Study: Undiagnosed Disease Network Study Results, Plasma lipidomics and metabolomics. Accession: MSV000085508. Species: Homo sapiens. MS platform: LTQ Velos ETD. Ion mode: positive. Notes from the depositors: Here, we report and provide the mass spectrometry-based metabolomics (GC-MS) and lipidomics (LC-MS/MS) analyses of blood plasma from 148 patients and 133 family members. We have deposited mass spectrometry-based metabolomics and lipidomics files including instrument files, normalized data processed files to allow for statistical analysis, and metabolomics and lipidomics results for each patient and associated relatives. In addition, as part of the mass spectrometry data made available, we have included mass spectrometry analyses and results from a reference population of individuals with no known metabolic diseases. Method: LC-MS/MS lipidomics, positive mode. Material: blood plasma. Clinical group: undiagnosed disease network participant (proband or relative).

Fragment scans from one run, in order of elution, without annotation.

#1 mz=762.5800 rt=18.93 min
184.036;100
185.034;49
186.002;59
186.996;11

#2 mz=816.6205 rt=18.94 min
631.644;37
675.605;18
757.426;7
758.606;100

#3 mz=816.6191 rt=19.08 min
183.966;6
502.342;6
503.223;4
631.663;32
674.733;11
675.672;22
757.593;10
758.565;100
798.878;3
799.634;5

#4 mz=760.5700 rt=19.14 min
184.046;100
185.043;26
186.015;12

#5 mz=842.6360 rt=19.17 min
184.002;6
656.163;4
657.555;8
659.562;18
783.433;100
784.524;92

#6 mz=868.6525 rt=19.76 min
683.617;5
808.618;5
809.554;9
810.687;100
850.710;3

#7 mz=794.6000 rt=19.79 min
184.036;100
185.016;17
186.100;3
526.329;5
527.341;8
528.379;3
611.459;11
735.433;45

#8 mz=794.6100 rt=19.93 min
184.025;76
611.512;26
734.800;11
735.506;100

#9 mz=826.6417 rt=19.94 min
184.099;17
277.270;5
279.180;5
343.241;6
462.277;6
464.354;18
570.600;8
576.436;6
587.450;5
625.573;4
627.478;7
643.447;10
767.433;100
768.626;30
794.509;9
795.444;8
806.590;5
808.709;9

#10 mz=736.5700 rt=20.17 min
125.000;4
184.073;100
185.077;26
186.078;10

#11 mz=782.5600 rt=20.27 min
146.982;86
184.073;39
185.077;4
467.254;5
577.519;47
599.501;100
723.494;69
782.567;43

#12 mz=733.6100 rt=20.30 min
184.073;100
185.077;26
186.078;11

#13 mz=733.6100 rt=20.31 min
184.033;100
185.042;30
186.103;11
715.628;20

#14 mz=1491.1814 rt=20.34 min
731.587;55
745.676;3
760.558;88
774.551;9
943.575;100

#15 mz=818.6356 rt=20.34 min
183.999;21
677.559;5
690.687;6
758.851;3
759.582;19
760.500;100
800.904;4

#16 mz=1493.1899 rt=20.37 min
731.519;33
732.583;53
733.577;29
760.524;56
761.561;93
762.657;52
774.587;8
775.496;8
776.561;5
943.622;44
944.643;100
945.618;72

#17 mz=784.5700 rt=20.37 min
146.982;42
147.985;4
184.073;100
578.523;10
579.527;15
599.501;6
600.504;22
601.508;37
724.497;14
725.500;35
784.575;30

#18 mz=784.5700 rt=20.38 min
184.037;6
600.592;10
601.568;15
724.416;40
725.472;100

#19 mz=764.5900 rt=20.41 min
125.000;4
184.073;100
185.077;44
186.078;46
187.081;10

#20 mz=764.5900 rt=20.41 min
183.957;100
184.967;50
185.956;56
187.002;12
504.270;4
636.902;6

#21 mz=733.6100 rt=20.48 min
184.073;100
185.077;26
186.078;10

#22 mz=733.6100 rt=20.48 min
184.012;100
184.994;28
186.074;11
715.705;14

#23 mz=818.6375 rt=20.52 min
184.037;50
504.407;8
505.365;3
506.353;3
552.305;8
633.612;5
676.228;6
677.442;8
759.593;12
760.566;100

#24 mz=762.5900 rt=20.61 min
184.015;100
185.018;32
186.019;10

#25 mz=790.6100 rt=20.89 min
125.000;4
184.073;100
185.077;42
186.078;41
187.081;9

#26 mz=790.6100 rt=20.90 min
183.970;100
184.984;46
185.994;34
187.062;8
649.510;4
747.526;4

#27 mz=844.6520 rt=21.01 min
184.090;4
659.586;13
785.514;14
786.519;100

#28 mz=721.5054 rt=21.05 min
184.060;100
185.205;18
262.326;10
280.350;33
400.377;8
453.009;14
579.635;11
580.683;16
595.359;9
596.627;44
597.567;21
629.646;23
661.560;17
662.547;8
663.538;40
665.537;13
704.420;23
705.137;8

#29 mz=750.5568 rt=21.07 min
146.982;23
184.073;100
185.077;20
186.078;7
603.531;3
604.538;7
626.521;7

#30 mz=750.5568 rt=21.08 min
184.012;46
185.017;9
364.259;14
387.213;6
390.277;8
392.196;5
625.478;77
626.534;100
651.386;5
663.383;11
732.512;3

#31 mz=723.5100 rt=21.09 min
184.023;5
185.083;3
576.469;3
577.537;4
598.507;14
599.461;100
625.614;4
663.342;12
664.392;27
705.570;9
706.530;4

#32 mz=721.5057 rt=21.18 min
184.073;100
185.077;28
186.078;15

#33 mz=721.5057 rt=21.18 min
184.020;100
185.039;31
186.100;13
480.396;5
596.588;4

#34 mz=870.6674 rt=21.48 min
309.221;4
464.281;4
490.365;4
685.737;4
687.732;4
811.716;29
812.630;100
824.848;3
852.798;3

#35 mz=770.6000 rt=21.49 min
184.027;73
504.296;6
564.523;3
629.511;10
709.731;13
710.531;100
711.495;44

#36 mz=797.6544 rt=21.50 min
184.013;100
185.039;11
656.583;8
657.584;5
675.494;4
738.478;9
739.504;5
755.460;34
779.659;7
780.638;15

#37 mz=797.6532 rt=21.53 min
184.035;100
184.934;5
737.466;8
738.512;5
779.622;17

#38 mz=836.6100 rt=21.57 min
184.038;53
651.691;3
652.554;10
653.534;19
775.589;4
776.592;52
777.542;100
818.803;3

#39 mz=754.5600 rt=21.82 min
361.239;16
362.242;27
363.246;16
392.268;71
393.253;100
394.248;54
613.431;3
735.526;3
736.571;30

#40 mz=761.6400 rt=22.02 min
183.988;100
184.963;25
185.976;13
743.526;23

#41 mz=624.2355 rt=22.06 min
147.066;12
149.045;39
167.055;5
207.032;22
209.012;4
221.085;100
225.043;63
239.095;29
281.051;32
295.103;23
299.062;22
341.017;4
355.070;7
369.122;6

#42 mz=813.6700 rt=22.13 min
183.958;100
184.955;23
185.962;5
753.446;17
754.452;5
794.602;12
795.543;14

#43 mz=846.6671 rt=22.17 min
530.366;4
661.654;35
787.030;7
787.734;42
788.568;100
816.787;8
828.755;3
837.370;10

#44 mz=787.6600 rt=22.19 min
184.066;100
185.044;26
186.086;7
769.733;15

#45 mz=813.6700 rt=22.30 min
184.051;100
185.040;28
185.988;5
794.723;6
795.654;27

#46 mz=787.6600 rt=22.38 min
183.950;100
185.022;14
768.661;3
769.622;13

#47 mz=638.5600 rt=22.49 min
337.195;10
338.168;14
339.203;19
340.204;15
341.177;13
603.432;100
620.602;10
621.444;89

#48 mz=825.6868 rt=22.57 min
184.004;100
184.972;4
765.640;6
766.591;10
796.380;3
807.604;17

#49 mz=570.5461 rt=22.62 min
121.061;4
123.028;5
125.003;5
135.066;9
137.059;6
149.090;7
151.144;4
158.145;3
163.163;3
172.167;4
207.170;6
225.116;48
254.195;24
271.276;7
272.246;100
299.214;47
328.253;13
496.359;9

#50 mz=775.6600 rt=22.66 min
184.044;100
185.048;30
186.049;10
650.648;4
651.599;4
756.838;6
757.640;16

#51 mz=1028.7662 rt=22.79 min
280.268;19
306.301;7
308.306;100
402.271;10
406.262;8
623.444;45
627.591;10
651.473;17
721.398;28
723.500;13
747.582;9
749.512;11
775.403;8
930.790;35
969.152;14
982.622;8
998.729;17
1010.894;23

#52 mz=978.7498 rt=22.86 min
254.180;100
282.288;63
375.147;8
546.338;7
547.440;8
599.571;11
627.509;23
696.486;4
697.492;10
699.455;6
724.259;17
725.413;13
810.740;4
864.785;4
874.410;5
896.453;4
905.667;11
960.408;17

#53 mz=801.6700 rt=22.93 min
184.025;100
185.024;21
186.000;4
782.643;9
783.644;15

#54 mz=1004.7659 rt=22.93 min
254.193;5
280.240;15
282.227;40
308.237;100
309.219;9
313.244;9
406.265;19
599.543;29
625.534;16
627.384;7
723.526;10
750.472;17
751.426;12
846.600;11
886.696;6
906.855;32
946.688;6
986.558;21

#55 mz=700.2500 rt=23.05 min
147.066;15
149.045;54
207.033;20
221.085;100
222.085;24
223.081;28
225.043;54
226.043;15
227.040;18
239.095;31
281.051;32
282.052;13
283.049;20
295.104;26
296.104;11
297.100;13
299.062;21
301.060;14

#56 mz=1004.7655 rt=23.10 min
282.251;57
308.307;62
400.201;27
428.157;60
429.255;34
604.595;61
695.625;33
696.485;59
697.433;100
698.341;35
722.434;37
723.518;60
724.474;47
725.506;82
906.838;26
928.489;80
946.663;31
986.770;35

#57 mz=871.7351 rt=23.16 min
183.937;10
268.005;32
269.061;8
598.461;7
604.527;6
633.319;24
686.718;9
688.450;100
689.601;13
786.660;7
787.577;41
812.611;46
813.585;91
825.677;14
826.465;10
839.460;7
853.036;23
853.918;8

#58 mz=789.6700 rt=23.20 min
184.045;100
185.054;20
186.038;4
770.680;15
771.667;12

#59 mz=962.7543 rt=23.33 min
254.248;100
282.279;70

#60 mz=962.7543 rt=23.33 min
254.189;95
282.222;100
583.464;4
611.443;10
681.408;6
709.470;7
927.748;3
944.701;9
945.641;13
